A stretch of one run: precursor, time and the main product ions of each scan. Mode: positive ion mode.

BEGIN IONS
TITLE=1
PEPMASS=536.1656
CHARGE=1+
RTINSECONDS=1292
147.065 34
149.045 615
167.055 175
221.084 102
223.063 87
225.043 79
239.093 64
281.051 590
299.061 999
326.965 68
341.017 74
344.976 300
355.069 29
359.028 134
415.036 176
END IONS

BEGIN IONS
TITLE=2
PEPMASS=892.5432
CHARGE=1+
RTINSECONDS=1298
229.114 173
270.969 999
283.315 59
343.301 61
385.103 199
457.336 122
459.387 47
499.408 96
544.391 164
571.369 103
573.355 44
613.513 48
679.486 566
685.580 48
687.566 45
707.711 74
729.430 47
801.528 78
842.996 105
843.699 306
874.790 74
875.659 155
END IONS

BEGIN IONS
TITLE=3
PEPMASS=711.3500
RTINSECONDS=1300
102.127 34
103.039 71
123.117 26
133.086 27
140.144 41
168.138 51
184.072 124
195.145 25
202.106 31
255.231 116
283.110 29
283.263 76
313.119 50
367.166 34
369.181 319
417.219 39
443.240 170
495.952 24
541.170 28
597.236 391
653.299 999
678.408 453
END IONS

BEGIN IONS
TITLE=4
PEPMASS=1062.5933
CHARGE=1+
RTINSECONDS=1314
493.506 93
544.503 83
551.432 51
588.351 58
593.459 96
649.600 53
777.452 98
837.189 62
877.668 131
888.610 44
898.460 52
904.664 52
912.353 86
928.818 50
944.744 81
977.653 96
1002.739 56
1018.925 85
1030.985 61
1038.297 62
1044.715 247
1045.635 999
END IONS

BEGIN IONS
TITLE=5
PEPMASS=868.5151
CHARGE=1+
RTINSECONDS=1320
123.117 231
159.065 48
166.159 100
202.107 144
207.997 30
216.123 999
242.138 51
284.185 20
285.181 45
298.201 182
324.216 135
331.185 25
371.217 758
397.233 41
406.295 22
453.295 157
499.301 131
581.380 24
654.394 130
821.515 27
868.515 425
END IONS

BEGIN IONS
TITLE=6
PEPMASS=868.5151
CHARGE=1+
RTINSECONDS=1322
202.112 54
216.131 325
298.211 224
324.269 121
371.272 999
397.353 25
416.347 69
453.355 509
499.400 516
538.567 37
571.419 149
581.484 341
653.895 26
654.506 614
683.797 30
693.560 29
699.518 92
736.700 152
781.775 40
821.666 280
850.759 28
851.725 43
END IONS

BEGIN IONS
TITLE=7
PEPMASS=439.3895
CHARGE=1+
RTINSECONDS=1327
123.106 29
219.179 40
243.173 32
267.317 32
271.268 35
281.287 31
293.183 42
295.208 46
313.207 36
317.311 44
325.031 29
351.389 125
365.338 123
379.320 181
381.419 86
383.278 262
393.484 47
395.423 56
407.374 45
411.458 39
421.347 999
422.399 504
END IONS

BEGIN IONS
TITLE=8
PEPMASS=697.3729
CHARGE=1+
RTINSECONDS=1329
103.039 110
133.086 40
184.073 48
197.071 34
235.126 23
255.231 252
256.235 178
269.247 58
270.251 51
309.275 27
313.117 25
369.182 344
377.089 43
433.153 85
527.194 36
577.518 46
583.258 154
599.491 23
611.324 589
621.311 31
639.319 999
641.329 27
END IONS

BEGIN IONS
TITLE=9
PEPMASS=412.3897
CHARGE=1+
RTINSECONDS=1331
267.300 56
269.179 118
271.185 45
290.361 51
299.331 39
310.255 42
314.374 42
338.359 54
348.314 480
349.359 332
351.400 41
352.404 153
353.342 59
355.271 56
356.218 50
365.440 72
367.368 85
370.229 38
376.425 73
377.404 97
394.384 681
395.346 999
END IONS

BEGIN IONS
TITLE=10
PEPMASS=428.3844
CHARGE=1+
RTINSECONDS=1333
209.039 101
269.278 131
270.197 251
271.280 45
285.206 95
288.286 43
309.354 73
315.317 92
316.282 143
318.979 999
341.158 308
343.426 39
344.324 64
355.414 45
365.387 173
372.383 66
383.400 189
384.355 51
393.395 96
410.361 562
411.355 738
412.022 40
END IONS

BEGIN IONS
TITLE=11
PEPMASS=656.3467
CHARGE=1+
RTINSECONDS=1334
100.045 21
103.039 270
106.893 21
109.100 29
113.041 21
133.086 169
135.081 34
177.112 36
199.133 121
215.128 40
255.232 964
269.247 999
313.114 23
370.184 27
473.319 47
527.371 36
541.369 44
544.196 46
585.127 22
599.248 31
600.252 110
END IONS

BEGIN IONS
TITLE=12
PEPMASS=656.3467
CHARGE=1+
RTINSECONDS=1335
255.265 239
269.269 162
371.296 33
457.258 61
463.414 28
515.529 73
544.516 35
581.306 149
582.332 26
595.593 21
596.548 34
597.470 55
598.542 64
599.441 66
600.367 150
601.409 21
607.431 23
611.657 54
621.588 38
638.505 296
639.511 999
648.533 21
END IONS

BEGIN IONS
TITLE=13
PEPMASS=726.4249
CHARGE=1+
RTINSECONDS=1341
611.538 25
621.257 21
627.664 60
628.690 46
638.392 22
639.429 999
640.403 39
665.552 27
666.602 65
667.637 45
691.554 34
708.632 106
709.630 88
717.562 25
END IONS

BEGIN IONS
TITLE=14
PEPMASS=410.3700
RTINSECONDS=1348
256.148 47
279.300 47
280.347 103
281.275 62
282.332 44
297.338 48
309.303 54
312.330 51
336.407 40
337.381 68
350.284 112
351.350 111
352.403 986
353.286 42
354.290 120
369.196 257
375.381 125
382.422 43
391.420 130
392.393 999
393.387 532
410.374 601
END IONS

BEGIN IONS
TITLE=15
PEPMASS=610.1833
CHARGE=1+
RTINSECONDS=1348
149.045 175
167.055 55
221.084 262
225.043 25
239.094 161
266.999 38
281.051 139
285.009 306
299.061 208
344.976 51
355.069 999
400.984 112
415.036 95
418.995 81
489.056 22
526.363 87
END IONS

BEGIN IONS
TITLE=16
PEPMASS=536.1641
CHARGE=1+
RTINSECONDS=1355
116.107 44
147.065 33
149.044 565
167.055 167
221.084 98
223.063 96
225.042 42
239.094 71
281.051 578
281.246 29
299.061 999
326.965 52
341.017 77
344.975 254
355.069 29
359.028 161
415.036 395
END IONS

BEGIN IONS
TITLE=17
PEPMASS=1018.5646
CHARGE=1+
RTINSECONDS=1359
261.076 28
283.298 593
284.135 66
415.358 56
493.377 109
549.531 83
552.451 32
675.690 31
684.458 30
777.528 338
778.530 27
785.539 29
807.651 27
833.633 183
875.591 69
891.574 46
969.615 30
974.674 42
978.312 32
987.156 31
1000.749 138
1001.790 999
END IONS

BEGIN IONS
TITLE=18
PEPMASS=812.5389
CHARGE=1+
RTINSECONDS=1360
207.936 460
283.255 21
454.297 42
528.357 30
605.639 450
627.637 999
645.723 50
714.654 262
725.549 508
753.600 23
754.584 21
794.497 66
795.627 73
END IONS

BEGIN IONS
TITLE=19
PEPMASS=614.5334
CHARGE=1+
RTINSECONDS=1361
140.097 29
460.478 100
475.472 268
501.599 106
502.489 999
503.371 34
599.600 30
END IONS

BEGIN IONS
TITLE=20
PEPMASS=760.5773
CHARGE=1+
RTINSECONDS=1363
97.101 28
117.091 72
131.070 27
133.086 486
149.045 20
177.112 128
184.073 999
283.263 35
END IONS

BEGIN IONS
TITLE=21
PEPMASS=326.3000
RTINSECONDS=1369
284.294 24
298.310 925
326.305 999
END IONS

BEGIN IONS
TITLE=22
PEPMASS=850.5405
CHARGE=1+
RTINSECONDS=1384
123.117 67
166.159 85
202.107 51
245.150 16
284.185 83
285.180 117
367.259 50
485.285 68
528.326 16
567.363 124
568.358 32
610.406 17
650.436 30
728.430 25
763.462 47
768.462 719
794.477 30
850.541 999
END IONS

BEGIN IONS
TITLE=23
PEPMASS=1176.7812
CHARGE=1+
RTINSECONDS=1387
99.044 46
111.044 25
133.086 103
155.070 44
171.137 350
199.168 63
227.200 351
309.278 999
1159.552 33
END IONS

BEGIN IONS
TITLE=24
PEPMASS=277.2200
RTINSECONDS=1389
111.152 162
123.116 97
132.103 71
135.056 469
137.092 235
146.157 161
149.093 309
151.049 224
155.150 48
161.072 390
163.120 179
165.095 267
175.084 331
177.158 48
179.175 69
189.185 80
193.225 190
203.118 591
219.195 49
221.144 78
241.210 45
259.190 999
END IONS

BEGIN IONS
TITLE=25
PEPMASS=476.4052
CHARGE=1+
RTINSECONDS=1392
209.224 36
235.266 28
321.304 82
333.199 26
347.372 26
363.259 48
364.347 999
365.336 59
420.337 85
433.327 22
457.527 30
458.463 124
459.348 149
467.981 44
END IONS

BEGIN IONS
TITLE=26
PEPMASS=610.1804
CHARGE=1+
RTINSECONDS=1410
149.045 155
167.055 45
221.084 253
225.043 24
239.094 160
266.998 35
281.051 111
285.009 260
299.061 206
344.975 45
355.069 999
400.984 104
415.036 99
418.994 74
489.054 23
END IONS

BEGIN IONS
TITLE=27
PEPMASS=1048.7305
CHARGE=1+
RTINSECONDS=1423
309.311 470
335.355 31
353.322 60
441.308 67
485.364 31
529.466 33
723.537 22
943.916 21
987.859 21
1031.823 999
1032.543 23
END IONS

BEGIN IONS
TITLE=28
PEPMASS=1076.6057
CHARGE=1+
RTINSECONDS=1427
283.286 999
284.224 38
297.321 27
327.385 26
341.273 23
415.205 30
451.250 27
495.449 22
715.801 21
777.692 29
791.777 39
877.573 25
1004.429 23
1017.752 24
1019.034 26
1023.958 26
1044.951 22
1058.747 92
1059.781 445
1060.578 37
END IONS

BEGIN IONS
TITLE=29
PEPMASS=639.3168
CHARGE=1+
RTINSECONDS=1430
369.224 109
433.205 37
583.347 270
611.395 999
612.190 34
621.374 46
END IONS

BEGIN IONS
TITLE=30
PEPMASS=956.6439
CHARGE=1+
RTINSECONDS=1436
309.248 406
309.927 24
353.398 20
631.488 31
939.117 124
939.754 999
END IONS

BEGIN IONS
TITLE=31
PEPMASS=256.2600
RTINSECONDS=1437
123.126 7
137.136 5
158.169 5
168.158 6
172.122 10
178.149 7
179.154 9
180.081 5
195.169 18
196.233 45
197.228 6
198.180 7
210.242 15
214.199 8
220.205 25
221.246 7
238.217 132
239.080 70
256.259 999
END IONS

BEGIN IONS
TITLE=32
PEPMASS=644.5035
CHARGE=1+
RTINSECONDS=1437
138.128 63
140.107 140
141.110 15
156.138 42
213.148 24
223.130 40
335.256 30
377.253 201
378.260 146
403.268 34
445.315 52
446.318 99
476.319 20
489.378 195
490.385 306
515.391 29
532.383 696
558.443 45
644.508 999
END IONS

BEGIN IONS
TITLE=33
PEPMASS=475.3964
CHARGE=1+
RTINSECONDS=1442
140.107 35
209.150 171
289.062 14
291.229 35
307.073 10
321.276 277
345.125 23
347.291 12
348.250 11
363.274 492
401.187 12
403.354 56
404.313 12
460.375 76
475.398 999
END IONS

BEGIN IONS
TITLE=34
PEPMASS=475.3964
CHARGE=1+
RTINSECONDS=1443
209.143 36
321.276 238
363.307 999
364.233 27
403.402 99
419.223 279
457.366 56
460.398 221
END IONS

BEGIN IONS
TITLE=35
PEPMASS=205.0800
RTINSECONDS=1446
90.008 56
97.965 57
107.085 98
109.101 134
116.836 56
121.101 165
123.117 114
135.080 999
135.116 299
147.083 82
149.095 117
149.132 453
159.081 102
163.112 129
163.147 159
167.790 58
177.127 204
187.111 74
END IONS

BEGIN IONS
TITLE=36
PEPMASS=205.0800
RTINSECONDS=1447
107.096 39
109.009 131
116.027 32
134.148 61
135.042 999
142.925 132
145.054 117
147.089 78
149.043 842
159.123 24
177.179 156
179.847 21
184.027 38
188.026 33
END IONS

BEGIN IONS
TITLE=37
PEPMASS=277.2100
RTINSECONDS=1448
95.086 53
107.049 38
109.101 29
111.117 97
119.049 89
123.044 31
123.080 26
133.065 30
135.080 286
137.059 147
137.132 64
146.154 33
147.080 458
149.059 51
149.096 100
151.075 592
161.096 59
163.111 52
165.091 999
175.111 364
189.127 27
203.142 26
END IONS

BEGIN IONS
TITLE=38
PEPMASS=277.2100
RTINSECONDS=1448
111.112 86
123.140 75
132.160 57
135.062 113
137.114 60
146.108 122
146.948 53
149.099 115
151.083 248
161.141 48
163.117 202
165.095 205
175.062 842
177.151 35
189.205 35
193.178 38
203.110 98
217.245 42
221.238 83
235.258 60
259.216 405
277.206 999
END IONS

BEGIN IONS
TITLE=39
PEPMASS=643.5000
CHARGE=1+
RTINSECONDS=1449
378.286 158
445.337 105
475.424 163
488.423 47
489.404 30
490.438 394
501.342 71
513.364 28
516.434 57
531.414 999
532.417 39
556.683 43
557.497 802
558.328 34
570.465 54
585.590 27
587.510 195
613.612 290
625.558 118
626.612 45
END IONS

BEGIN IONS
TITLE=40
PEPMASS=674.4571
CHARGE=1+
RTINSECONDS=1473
184.048 41
527.335 48
545.295 610
582.958 29
583.571 90
589.437 24
600.261 92
601.352 999
602.487 32
614.675 22
615.514 22
616.553 24
639.521 308
642.526 31
644.545 21
655.871 58
657.310 984
658.066 29
665.641 95
END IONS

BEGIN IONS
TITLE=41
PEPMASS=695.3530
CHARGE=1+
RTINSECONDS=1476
184.138 302
430.391 108
461.310 94
547.563 143
563.952 134
583.482 118
594.622 112
599.221 129
620.571 118
621.582 178
622.606 146
635.759 136
637.630 138
639.419 795
640.532 138
659.558 117
662.484 100
676.632 286
677.646 999
678.654 220
686.281 198
687.149 557
END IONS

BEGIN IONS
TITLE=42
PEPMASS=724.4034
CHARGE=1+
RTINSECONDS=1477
518.233 112
524.421 93
622.685 165
625.769 256
637.490 471
638.434 144
639.381 130
647.912 107
661.510 117
664.633 120
665.730 226
666.533 199
671.288 112
675.609 448
689.608 337
690.577 399
692.557 255
697.613 90
698.646 85
706.354 999
707.518 442
715.701 166
END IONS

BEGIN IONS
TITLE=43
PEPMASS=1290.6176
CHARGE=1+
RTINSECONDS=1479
506.443 590
513.011 400
621.298 369
666.522 447
797.505 358
884.428 611
899.673 355
934.732 595
937.698 409
955.759 465
974.037 681
1007.832 388
1049.915 442
1102.278 479
1184.297 387
1207.099 653
1230.821 424
1250.445 829
1262.262 657
1270.640 515
1274.946 999
1287.960 566
END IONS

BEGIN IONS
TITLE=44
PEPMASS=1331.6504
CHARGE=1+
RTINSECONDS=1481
266.795 579
490.814 535
500.822 658
607.185 489
623.566 528
643.526 570
695.430 982
860.837 578
926.422 794
1007.926 783
1011.030 535
1054.198 470
1090.742 450
1164.676 509
1203.311 755
1208.825 957
1237.008 603
1249.394 999
1300.955 563
1314.035 865
1325.181 535
1328.135 561
END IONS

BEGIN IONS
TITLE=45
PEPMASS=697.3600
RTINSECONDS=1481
102.128 233
102.874 46
138.022 41
169.802 44
184.074 73
253.123 40
262.737 40
264.076 38
283.263 201
292.988 39
324.880 38
374.991 42
376.260 88
437.711 47
525.176 79
545.550 45
581.242 999
637.303 802
638.303 70
659.287 226
END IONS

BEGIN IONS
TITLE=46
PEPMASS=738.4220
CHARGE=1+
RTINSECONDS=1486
284.219 147
420.405 205
507.480 96
547.573 120
637.380 831
638.463 160
640.682 125
659.409 308
663.198 91
664.311 127
678.546 136
680.677 251
682.343 187
693.744 181
697.741 187
703.569 199
704.625 98
706.431 91
719.802 124
720.661 999
721.624 824
722.345 162
END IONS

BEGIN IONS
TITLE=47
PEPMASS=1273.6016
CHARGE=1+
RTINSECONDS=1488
525.289 120
581.320 392
637.383 999
638.261 28
END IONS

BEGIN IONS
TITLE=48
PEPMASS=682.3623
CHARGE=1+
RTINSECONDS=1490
147.117 24
239.046 23
337.023 132
393.086 225
469.117 67
525.179 446
581.241 999
637.304 99
END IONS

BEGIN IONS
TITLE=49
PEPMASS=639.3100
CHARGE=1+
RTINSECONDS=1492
337.023 26
338.027 26
339.028 20
393.086 46
394.089 74
395.092 64
470.117 23
471.122 24
526.183 136
527.186 290
582.245 228
583.248 999
639.311 175
END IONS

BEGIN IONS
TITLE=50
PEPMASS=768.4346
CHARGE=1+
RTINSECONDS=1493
184.028 111
309.280 133
606.479 100
627.722 552
637.525 116
656.621 96
659.282 117
670.838 119
692.791 96
697.784 106
708.693 362
710.754 142
723.765 102
724.590 132
725.564 127
733.595 453
736.622 234
745.925 97
750.539 999
751.601 594
752.708 127
760.146 162
END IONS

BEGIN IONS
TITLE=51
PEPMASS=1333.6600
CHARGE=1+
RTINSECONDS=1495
385.327 311
509.165 375
558.403 391
811.242 305
844.866 432
880.804 398
905.970 344
943.783 390
1057.185 367
1074.897 304
1148.349 314
1175.966 331
1244.719 302
1246.983 357
1275.423 410
1277.405 682
1289.180 605
1303.126 440
1311.612 409
1315.135 999
1316.216 919
1317.461 381
END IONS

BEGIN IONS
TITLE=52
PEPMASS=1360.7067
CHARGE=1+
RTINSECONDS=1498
648.066 489
693.300 240
722.457 360
724.414 504
861.038 346
871.630 284
887.594 268
1005.370 999
1092.569 259
1099.889 246
1135.941 432
1147.995 241
1156.569 258
1188.052 274
1213.778 530
1214.460 276
1233.942 317
1275.122 273
1304.205 262
1316.332 361
1328.683 580
1342.982 377
END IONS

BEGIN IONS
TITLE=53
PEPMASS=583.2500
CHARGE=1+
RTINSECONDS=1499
141.070 49
147.117 335
148.120 200
163.016 61
175.015 52
227.047 52
239.047 196
240.050 136
337.024 999
338.027 779
339.029 246
393.086 471
394.090 608
395.092 190
414.058 43
469.117 117
470.121 341
471.123 127
525.179 77
526.183 519
527.186 218
583.249 126
END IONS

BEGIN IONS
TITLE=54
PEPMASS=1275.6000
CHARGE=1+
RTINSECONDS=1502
413.188 23
470.168 27
525.307 162
526.334 136
527.291 24
581.347 351
582.378 506
583.389 192
637.422 655
638.352 999
639.372 753
1223.665 31
END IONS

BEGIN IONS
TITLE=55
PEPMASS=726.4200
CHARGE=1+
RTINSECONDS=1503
90.055 87
95.086 43
106.897 52
121.102 37
132.137 39
184.073 999
283.264 45
295.262 555
309.279 61
337.015 45
380.699 38
393.086 55
430.024 35
525.175 140
556.799 44
571.555 33
581.241 225
659.293 42
683.187 101
699.225 512
713.542 32
716.097 41
END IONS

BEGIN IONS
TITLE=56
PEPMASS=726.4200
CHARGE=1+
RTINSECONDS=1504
295.369 102
369.262 125
605.500 96
627.598 163
628.707 148
637.379 626
639.581 99
659.497 143
666.636 238
667.594 170
676.447 111
677.530 358
687.897 89
690.831 143
691.701 120
692.651 301
694.582 163
696.336 169
699.292 999
707.587 110
708.578 509
709.580 742
END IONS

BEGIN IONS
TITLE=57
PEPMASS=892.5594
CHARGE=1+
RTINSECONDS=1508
256.263 168
393.086 71
469.116 22
525.179 230
581.241 999
637.303 292
END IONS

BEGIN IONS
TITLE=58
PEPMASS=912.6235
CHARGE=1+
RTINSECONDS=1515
199.161 30
227.157 647
227.801 24
303.224 25
309.277 234
487.362 28
531.430 26
895.667 999
END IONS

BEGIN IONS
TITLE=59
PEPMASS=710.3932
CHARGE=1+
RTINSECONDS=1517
283.260 199
637.418 82
675.602 24
691.712 21
692.725 101
693.586 999
694.414 21
701.343 55
END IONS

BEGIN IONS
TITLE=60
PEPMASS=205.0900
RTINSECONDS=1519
86.068 22
94.957 54
106.063 27
114.144 51
121.111 63
135.113 623
145.045 58
146.966 169
148.107 91
149.001 999
159.121 54
163.186 276
170.173 27
177.199 263
184.047 24
187.187 639
188.191 65
203.101 69
END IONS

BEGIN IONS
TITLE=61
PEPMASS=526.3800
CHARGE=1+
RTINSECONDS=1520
184.040 162
185.029 78
186.025 35
469.176 241
470.172 888
471.218 22
506.439 40
507.463 458
508.434 999
509.452 47
END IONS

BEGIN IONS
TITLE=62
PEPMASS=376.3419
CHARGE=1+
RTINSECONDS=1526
83.040 93
85.102 69
97.132 30
99.086 37
111.109 37
113.061 257
123.166 17
125.144 32
131.043 778
139.123 23
153.162 22
167.212 16
254.308 16
272.322 16
293.362 21
302.273 20
316.313 18
341.231 24
358.370 143
359.302 76
376.338 999
END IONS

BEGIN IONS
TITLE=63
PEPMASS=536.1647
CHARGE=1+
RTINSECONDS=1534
104.107 36
133.086 33
147.065 26
149.044 502
167.055 163
184.073 27
221.084 108
223.063 103
225.042 36
239.094 69
281.051 594
299.061 999
326.965 44
341.017 80
344.976 186
355.069 21
359.028 161
415.036 447
503.107 31
END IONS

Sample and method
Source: Homo sapiens
Mass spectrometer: LTQ Orbitrap Velos
Time: 24 h
Material: primary lung fibroblasts
Method: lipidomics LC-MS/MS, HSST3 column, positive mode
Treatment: icMERS-CoV infection
Data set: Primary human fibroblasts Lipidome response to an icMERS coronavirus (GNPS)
